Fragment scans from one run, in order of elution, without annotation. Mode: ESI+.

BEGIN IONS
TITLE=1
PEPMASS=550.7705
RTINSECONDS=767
181.115 5
266.272 6
282.147 4
294.056 100
295.142 16
296.127 11
300.147 15
374.084 13
532.303 7
533.365 4
END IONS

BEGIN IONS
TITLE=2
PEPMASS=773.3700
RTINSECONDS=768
433.020 26
489.177 40
490.266 16
515.271 43
516.164 16
517.227 16
599.480 23
681.389 83
682.391 60
697.471 22
698.469 18
699.449 53
700.297 15
752.407 14
753.537 100
754.463 66
755.468 56
756.568 30
END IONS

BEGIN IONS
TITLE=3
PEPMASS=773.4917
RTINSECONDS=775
354.095 9
489.164 65
490.278 43
494.240 11
515.219 100
516.227 28
577.485 11
599.401 47
600.397 14
680.229 16
681.265 17
699.495 21
706.584 43
728.810 12
738.471 20
754.459 25
755.453 14
756.302 18
END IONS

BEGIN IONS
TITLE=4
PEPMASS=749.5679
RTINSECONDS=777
278.834 30
337.171 30
413.836 68
439.113 31
463.928 29
465.163 43
469.179 60
470.398 33
537.147 34
570.275 57
571.086 38
592.303 38
605.244 70
667.260 66
704.311 37
709.229 100
730.445 60
733.406 28
END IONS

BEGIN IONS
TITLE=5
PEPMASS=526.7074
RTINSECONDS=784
270.132 100
271.164 18
282.116 10
300.159 19
508.362 4
509.357 4
END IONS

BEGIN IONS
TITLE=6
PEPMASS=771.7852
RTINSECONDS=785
460.040 8
489.192 39
490.231 12
513.192 15
514.253 20
515.182 100
516.220 29
517.115 12
573.169 7
577.399 11
598.331 9
599.362 27
600.440 8
691.067 9
735.333 8
753.446 14
754.475 28
755.655 8
END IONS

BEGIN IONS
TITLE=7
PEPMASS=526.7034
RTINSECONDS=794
265.053 5
270.224 100
271.121 30
282.054 16
391.928 11
426.897 3
438.928 6
508.275 21
508.533 9
END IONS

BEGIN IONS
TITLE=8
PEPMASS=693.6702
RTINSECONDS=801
210.943 7
226.996 7
248.932 12
249.945 4
353.004 3
436.966 36
437.979 9
477.178 3
505.201 100
506.189 24
END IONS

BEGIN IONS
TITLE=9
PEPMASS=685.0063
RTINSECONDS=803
282.137 4
648.565 10
666.615 100
667.593 42
668.563 10
END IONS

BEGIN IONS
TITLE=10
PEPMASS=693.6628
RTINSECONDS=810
301.022 97
309.256 100
408.928 43
421.241 65
436.990 77
437.866 39
449.102 37
465.210 53
505.117 43
506.085 50
590.365 45
613.337 81
631.303 36
646.914 68
657.241 49
674.367 38
676.582 43
677.304 79
END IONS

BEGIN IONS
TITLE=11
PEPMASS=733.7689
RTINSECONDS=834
316.053 30
331.865 26
422.209 31
436.022 59
465.334 29
526.337 41
539.305 39
547.147 26
554.398 33
556.306 42
557.209 26
561.240 26
563.186 35
650.337 47
651.304 100
653.302 64
675.334 29
716.472 59
END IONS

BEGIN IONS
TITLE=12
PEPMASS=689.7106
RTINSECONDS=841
191.834 46
222.928 46
226.928 38
389.085 27
432.960 35
522.116 38
526.116 71
545.303 34
549.353 86
550.303 43
564.491 47
573.334 29
589.365 42
607.303 34
612.336 40
618.335 32
653.211 100
653.559 71
END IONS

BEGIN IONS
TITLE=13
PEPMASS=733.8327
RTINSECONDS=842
266.928 30
275.110 68
330.179 28
344.115 22
359.834 20
376.991 22
426.022 20
479.053 20
481.256 22
554.383 47
560.241 45
587.428 21
593.272 33
602.460 58
607.428 35
652.331 100
663.210 23
705.553 24
END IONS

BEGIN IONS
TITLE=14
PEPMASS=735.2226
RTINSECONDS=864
385.028 12
385.307 9
386.138 35
501.246 45
502.168 87
519.164 32
519.939 15
520.189 54
521.147 16
521.340 8
636.266 13
652.982 22
653.346 18
653.714 9
654.214 100
654.509 15
655.338 43
656.206 21
END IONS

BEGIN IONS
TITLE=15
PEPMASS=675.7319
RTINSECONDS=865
319.147 55
388.848 12
419.021 13
419.211 40
420.177 10
422.928 19
437.211 7
494.147 17
541.208 100
547.271 33
562.303 76
564.179 30
574.929 15
590.303 18
592.611 8
594.219 14
657.339 71
659.616 35
END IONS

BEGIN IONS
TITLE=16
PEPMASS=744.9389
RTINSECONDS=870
607.205 11
607.481 4
663.338 100
664.376 39
665.452 5
END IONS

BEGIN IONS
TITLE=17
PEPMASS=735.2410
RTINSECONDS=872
260.024 64
385.063 39
435.959 39
452.209 47
477.052 19
501.963 34
503.209 25
516.303 20
520.045 86
552.178 28
573.334 41
607.585 69
608.396 22
654.274 100
675.272 25
689.521 26
715.490 28
733.396 32
END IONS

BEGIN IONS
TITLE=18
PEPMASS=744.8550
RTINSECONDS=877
607.295 11
608.225 8
663.338 100
664.358 59
665.364 27
666.386 16
675.346 10
676.283 4
676.463 3
END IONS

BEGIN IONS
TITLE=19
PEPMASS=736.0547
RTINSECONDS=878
533.250 5
653.365 100
654.315 54
655.309 11
END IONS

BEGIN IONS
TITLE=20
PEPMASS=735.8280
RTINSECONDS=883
452.959 3
533.933 4
653.402 51
654.372 100
654.861 3
655.360 28
656.179 5
END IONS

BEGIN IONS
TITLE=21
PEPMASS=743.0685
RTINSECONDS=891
607.268 15
608.363 3
663.377 100
664.350 31
664.489 4
665.334 5
END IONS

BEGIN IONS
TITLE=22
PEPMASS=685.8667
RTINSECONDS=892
212.991 33
282.084 14
404.066 19
429.053 27
431.088 58
471.303 34
477.085 32
573.491 38
584.897 29
601.958 18
603.147 20
605.303 41
616.210 14
616.433 20
650.303 14
653.147 15
667.534 100
668.528 23
END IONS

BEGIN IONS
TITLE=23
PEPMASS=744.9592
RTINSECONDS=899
370.960 7
461.959 6
464.055 5
486.991 5
487.248 4
503.116 4
540.491 5
585.335 5
599.491 6
600.428 4
609.089 7
609.276 4
663.341 15
664.314 100
665.325 17
675.287 6
676.616 11
743.334 5
END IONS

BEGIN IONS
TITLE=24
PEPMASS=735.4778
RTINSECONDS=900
312.865 33
382.334 27
457.928 34
554.460 35
646.334 42
647.335 25
653.155 100
653.385 73
654.205 97
655.197 88
655.360 68
656.334 23
657.178 33
661.366 23
666.553 25
691.406 74
716.430 35
733.361 31
END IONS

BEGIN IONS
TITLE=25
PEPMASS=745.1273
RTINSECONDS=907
348.865 7
453.053 8
454.841 16
488.147 10
489.167 10
490.241 8
549.147 12
600.366 11
603.428 11
607.147 14
608.248 10
643.210 10
664.323 100
665.522 23
667.029 11
667.296 32
725.710 30
727.397 14
END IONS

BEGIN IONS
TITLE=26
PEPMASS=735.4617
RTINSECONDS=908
305.084 27
328.928 34
359.021 27
427.022 41
451.085 51
454.334 33
458.959 35
459.897 34
569.115 36
578.428 74
584.490 52
634.460 57
635.303 30
652.933 46
654.433 80
655.484 100
701.461 35
717.402 36
END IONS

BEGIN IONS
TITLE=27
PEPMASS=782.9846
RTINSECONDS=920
447.240 23
479.147 14
497.147 17
500.960 19
502.178 100
502.333 31
503.084 33
520.188 79
527.181 82
528.053 24
528.244 27
549.179 13
581.147 21
599.460 32
600.559 38
653.522 18
701.365 17
714.367 14
END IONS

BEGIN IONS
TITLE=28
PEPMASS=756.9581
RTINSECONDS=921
221.990 24
243.053 36
331.053 53
419.022 24
471.084 23
477.311 81
494.178 21
501.228 71
502.428 22
507.084 46
522.458 15
523.241 15
599.443 100
617.365 23
678.616 31
712.366 33
714.522 44
721.553 46
END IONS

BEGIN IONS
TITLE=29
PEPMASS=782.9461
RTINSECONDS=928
317.048 7
495.167 47
501.184 32
502.235 100
527.023 20
528.331 27
577.383 85
585.428 25
596.428 32
599.306 41
599.496 40
609.178 13
613.146 12
639.334 16
665.302 8
701.242 76
760.054 44
765.616 42
END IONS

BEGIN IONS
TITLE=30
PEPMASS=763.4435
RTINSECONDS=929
219.866 24
506.277 29
529.226 19
530.246 100
531.222 18
547.167 45
548.237 45
549.121 26
560.741 24
663.586 19
679.347 26
680.247 48
681.182 23
681.401 43
682.324 72
682.979 21
683.548 25
715.303 28
END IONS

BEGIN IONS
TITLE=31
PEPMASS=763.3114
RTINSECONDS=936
465.020 13
492.084 16
509.991 34
548.254 38
549.209 37
562.351 46
582.490 16
621.444 40
639.488 29
662.459 49
680.315 71
681.396 14
682.220 68
682.449 100
683.379 58
683.597 14
693.646 25
705.990 25
END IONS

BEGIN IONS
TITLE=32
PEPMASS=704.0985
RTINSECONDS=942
263.020 23
338.928 7
349.117 11
350.053 7
418.956 81
419.923 20
435.106 11
436.929 6
475.022 5
569.180 100
569.349 39
570.112 6
570.338 20
571.231 19
603.056 5
623.302 14
623.563 7
702.067 6
END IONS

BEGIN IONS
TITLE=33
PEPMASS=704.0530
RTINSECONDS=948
262.897 10
282.896 6
284.990 10
298.084 12
349.053 25
394.116 14
418.892 7
563.522 45
569.198 100
569.510 17
603.491 27
657.459 13
667.397 42
684.459 14
684.961 21
685.539 16
686.335 28
END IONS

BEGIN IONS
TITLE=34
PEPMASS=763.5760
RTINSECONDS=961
412.178 23
413.022 62
447.209 26
482.473 11
545.209 11
562.242 28
606.521 22
613.210 56
676.554 13
679.833 11
681.302 35
682.412 100
683.197 47
683.436 29
713.053 19
721.522 37
746.522 13
761.584 57
END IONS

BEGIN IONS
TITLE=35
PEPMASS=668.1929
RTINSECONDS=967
586.352 100
587.286 52
588.356 11
END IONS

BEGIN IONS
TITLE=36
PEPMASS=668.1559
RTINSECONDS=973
410.022 7
434.772 3
467.147 5
532.241 4
586.299 64
587.280 100
588.301 14
598.116 4
666.490 4
END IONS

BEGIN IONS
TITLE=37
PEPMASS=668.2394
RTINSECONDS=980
200.023 14
216.802 4
301.115 7
317.053 24
330.990 10
367.866 19
487.178 5
530.303 12
553.212 9
585.835 10
586.313 100
587.306 60
588.312 22
588.683 14
594.553 10
620.396 8
623.274 13
666.150 12
END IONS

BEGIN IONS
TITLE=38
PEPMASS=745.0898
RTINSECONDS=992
309.148 7
394.897 9
475.115 5
490.261 7
502.335 9
533.442 10
574.272 7
607.303 10
615.396 6
657.430 10
661.584 13
663.318 19
664.275 100
665.245 9
683.366 6
686.272 6
713.428 8
743.384 16
END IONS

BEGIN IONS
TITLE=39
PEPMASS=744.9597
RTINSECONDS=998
388.991 51
477.799 26
489.183 100
544.930 33
602.553 26
604.616 46
615.428 29
645.271 19
654.178 20
655.553 51
657.491 52
661.273 28
663.240 20
664.162 83
664.458 51
665.428 50
688.554 30
728.703 33
END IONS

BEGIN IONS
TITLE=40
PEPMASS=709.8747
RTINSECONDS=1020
473.017 4
487.010 3
520.998 3
523.305 3
631.341 4
632.349 3
653.244 19
654.212 6
655.144 10
663.411 9
664.315 3
693.268 100
694.261 37
695.222 56
696.268 14
END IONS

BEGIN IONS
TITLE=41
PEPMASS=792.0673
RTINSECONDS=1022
513.185 6
621.348 3
709.346 100
710.302 44
711.288 51
712.259 6
END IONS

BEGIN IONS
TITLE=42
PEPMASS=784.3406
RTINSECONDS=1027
388.212 38
480.209 33
487.929 46
501.251 58
527.086 49
529.335 39
530.209 43
550.209 38
561.367 52
577.491 36
599.543 63
612.380 74
626.491 36
700.241 37
703.469 78
709.159 100
767.490 39
776.742 60
END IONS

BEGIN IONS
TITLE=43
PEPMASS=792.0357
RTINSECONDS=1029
709.304 100
710.310 49
711.254 49
END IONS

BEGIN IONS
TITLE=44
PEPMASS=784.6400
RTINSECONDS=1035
373.053 14
411.054 18
443.867 38
493.178 24
501.256 15
502.161 62
504.147 28
529.201 94
536.242 16
537.490 13
599.553 17
615.272 34
663.277 100
669.211 26
700.960 17
703.147 26
765.620 35
766.184 49
END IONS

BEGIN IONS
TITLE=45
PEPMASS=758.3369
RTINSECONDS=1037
474.116 17
477.115 9
489.147 18
501.233 100
577.202 33
578.304 28
675.584 9
676.086 41
702.679 26
711.553 15
727.335 37
737.459 18
738.277 15
738.539 75
739.350 58
739.476 11
740.554 25
741.629 19
END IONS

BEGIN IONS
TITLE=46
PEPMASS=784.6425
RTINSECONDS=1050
502.239 19
503.994 34
529.021 18
601.402 16
684.866 12
739.273 44
757.772 100
END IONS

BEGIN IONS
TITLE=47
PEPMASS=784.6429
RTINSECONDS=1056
247.897 32
455.115 100
501.165 79
527.491 60
612.397 37
640.575 5
END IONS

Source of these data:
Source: Fungi
Instrument: amaZon X
Preparation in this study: Crude extracts of fungal strains in pure culture analysed by UPLC-ESI-MS/MS on an amaZon X ion trap.
Setting: root endosphere isolate
Material: crude extract of pure fungal culture
Method: UPLC-ESI-MS/MS, amaZon X
Dataset: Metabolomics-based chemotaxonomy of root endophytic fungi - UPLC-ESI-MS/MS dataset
